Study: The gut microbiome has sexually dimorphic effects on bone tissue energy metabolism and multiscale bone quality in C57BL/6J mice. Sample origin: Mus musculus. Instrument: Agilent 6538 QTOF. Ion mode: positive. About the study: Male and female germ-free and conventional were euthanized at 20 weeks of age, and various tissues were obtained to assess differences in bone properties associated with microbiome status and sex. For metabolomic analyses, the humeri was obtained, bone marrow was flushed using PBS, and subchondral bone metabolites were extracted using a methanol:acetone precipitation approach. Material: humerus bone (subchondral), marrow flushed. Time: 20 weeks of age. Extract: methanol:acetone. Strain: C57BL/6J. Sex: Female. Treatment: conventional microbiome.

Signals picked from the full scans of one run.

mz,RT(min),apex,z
104.282,3.25,7.7e3,-
221.040,3.25,6.8e3,-
581.824,3.28,9.3e3,-
363.016,3.32,6.6e3,-
243.936,3.32,5.5e3,-
104.364,3.35,5.1e3,-
547.840,3.37,7.3e3,-
123.939,3.37,5.9e3,-
609.244,3.39,7.6e3,-
216.918,3.41,6.2e3,-
221.035,3.41,5.7e3,-
151.126,3.44,5.6e3,-
176.141,3.44,5.4e3,-
603.335,3.46,8.7e3,2
611.323,3.46,6.7e3,-
595.349,3.46,5.0e3,-
596.835,3.48,7.6e3,-
328.059,3.48,5.6e3,-
583.301,3.48,4.9e3,-
306.078,3.48,4.9e3,-
596.826,3.50,7.8e3,-
217.051,3.50,5.2e3,-
158.959,3.53,8.8e3,-
598.833,3.53,4.4e3,-
106.948,3.55,8.3e3,-
174.934,3.55,4.9e3,-
625.350,3.55,4.6e3,-
573.832,3.57,8.0e3,-
107.070,3.59,7.3e3,-
106.062,3.59,6.2e3,-
234.891,3.59,5.6e3,-
135.102,3.59,4.4e3,-
365.100,3.64,5.8e3,-
627.265,3.64,5.3e3,-
222.864,3.64,4.4e3,-
111.088,3.64,3.6e3,-
288.765,3.69,3.8e3,-
116.887,3.71,8.0e3,-
304.735,3.71,3.5e3,-
243.177,3.75,5.2e3,-
112.939,3.75,3.8e3,-
104.826,3.75,3.5e3,-
105.193,3.75,3.3e3,-
105.179,3.78,4.7e3,-
104.833,3.78,3.3e3,-
254.810,3.80,5.5e3,-
1165.693,3.80,5.2e3,-
240.834,3.80,4.0e3,-
256.807,3.82,4.9e3,-
284.044,3.82,4.2e3,-
1169.668,3.82,3.8e3,-
604.318,3.84,9.1e3,-
200.064,3.87,9.3e3,-
184.089,3.87,4.7e3,-
234.891,3.87,4.6e3,-
266.840,3.87,4.1e3,-
697.292,3.87,3.6e3,-
229.149,3.89,6.6e3,-
318.157,3.89,5.3e3,-
681.323,3.89,4.6e3,-
238.836,3.89,4.3e3,-
264.839,3.91,8.1e3,-
242.922,3.91,5.7e3,-
250.862,3.91,4.9e3,-
116.102,3.94,7.0e3,-
139.910,3.94,4.0e3,-
283.049,3.96,5.5e3,-
130.155,3.96,4.3e3,-
258.896,3.96,3.8e3,-
610.352,4.00,8.0e3,2
669.302,4.00,5.8e3,-
114.065,4.03,9.0e3,-
320.090,4.03,5.3e3,-
134.028,4.03,4.5e3,-
151.126,4.03,4.1e3,-
323.033,4.05,8.0e3,-
104.666,4.05,3.7e3,-
390.912,4.07,8.7e3,-
354.977,4.07,5.0e3,-
164.139,4.07,4.5e3,-
124.152,4.07,4.1e3,-
163.975,4.09,9.1e3,-
171.979,4.09,7.3e3,-
406.881,4.09,7.0e3,-
420.012,4.09,6.9e3,-
537.906,4.09,6.5e3,-
486.003,4.09,5.7e3,-
374.934,4.09,5.2e3,-
464.015,4.09,4.8e3,-
553.881,4.09,4.5e3,-
408.882,4.09,4.0e3,-
350.920,4.12,8.0e3,-
294.997,4.12,7.1e3,-
511.893,4.12,6.3e3,-
457.967,4.12,5.7e3,-
334.949,4.14,8.4e3,-
111.088,4.16,4.0e3,-
104.534,4.19,5.3e3,-
311.898,4.19,4.7e3,-
713.326,4.23,7.1e3,-
630.378,4.23,6.5e3,2
327.877,4.23,5.2e3,-
130.155,4.23,4.6e3,-
104.958,4.23,3.8e3,-
106.062,4.25,4.5e3,-
248.866,4.25,4.2e3,-
232.891,4.25,3.3e3,-
416.910,4.34,6.8e3,-
384.967,4.34,4.0e3,-
305.957,4.37,5.3e3,-
724.459,4.37,3.5e3,-
400.939,4.39,8.2e3,-
370.175,4.39,6.7e3,-
484.899,4.39,4.2e3,-
511.893,4.39,3.1e3,-
107.070,4.41,5.5e3,-
757.353,4.43,5.2e3,-
274.870,4.46,7.1e3,-
285.888,4.46,5.4e3,-
269.917,4.46,5.2e3,-
798.527,4.48,7.5e3,-
242.922,4.48,7.3e3,-
169.168,4.48,7.0e3,-
128.140,4.48,4.1e3,-
123.135,4.48,3.5e3,-
160.127,4.53,9.2e3,-
141.134,4.53,6.5e3,-
354.977,4.55,8.7e3,-
164.126,4.57,6.6e3,-
339.003,4.59,9.3e3,-
114.088,4.66,5.7e3,-
453.164,4.73,7.4e3,-
133.100,4.78,8.7e3,-
115.048,4.78,7.3e3,-
852.480,4.80,8.4e3,-
105.043,4.82,9.1e3,-
804.483,4.89,7.2e3,-
784.515,4.91,6.4e3,-
732.579,4.93,7.4e3,-
128.140,4.96,7.7e3,-
170.028,4.98,5.6e3,-
185.958,4.98,5.5e3,-
130.084,5.00,7.9e3,-
134.093,5.00,5.5e3,-
123.135,5.03,6.1e3,-
120.063,5.05,6.8e3,-
885.540,5.05,6.0e3,-
796.513,5.05,4.3e3,-
261.128,5.07,5.6e3,-
887.548,5.07,4.1e3,-
166.128,5.09,8.6e3,-
144.045,5.09,7.8e3,-
726.417,5.09,7.0e3,-
139.117,5.12,7.0e3,-
124.260,5.12,5.6e3,-
124.268,5.12,5.2e3,-
443.276,5.12,5.2e3,-
828.502,5.14,4.8e3,-
137.962,5.14,4.1e3,-
124.191,5.16,7.4e3,-
165.985,5.16,6.0e3,-
124.229,5.16,5.7e3,-
874.489,5.16,5.2e3,-
112.895,5.18,8.1e3,-
771.507,5.18,4.7e3,-
124.377,5.18,3.7e3,-
808.503,5.21,8.1e3,1
124.388,5.21,3.4e3,-
856.498,5.23,4.3e3,-
310.052,5.23,4.1e3,-
409.276,5.23,3.1e3,-
880.496,5.25,7.4e3,1
371.320,5.25,6.0e3,-
121.086,5.25,4.7e3,-
832.501,5.25,4.4e3,-
554.282,5.25,4.2e3,-
896.469,5.25,3.5e3,-
530.279,5.27,5.1e3,-
772.512,5.27,3.6e3,-
114.088,5.27,3.2e3,-
740.441,5.30,7.2e3,-
381.243,5.30,6.2e3,-
365.273,5.30,6.1e3,-
240.230,5.30,5.2e3,-
748.431,5.30,4.7e3,-
784.506,5.30,3.4e3,-
577.512,5.32,4.8e3,-
271.158,5.32,4.8e3,-
810.512,5.34,8.2e3,1
199.985,5.34,5.6e3,-
893.462,5.37,6.9e3,1
764.520,5.37,6.6e3,-
762.521,5.37,4.6e3,-
749.516,5.37,2.8e3,-
296.044,5.39,5.8e3,-
622.362,5.39,4.8e3,-
538.309,5.48,4.4e3,-
123.154,5.48,2.7e3,-
359.084,5.50,3.1e3,-
120.086,5.52,3.4e3,-
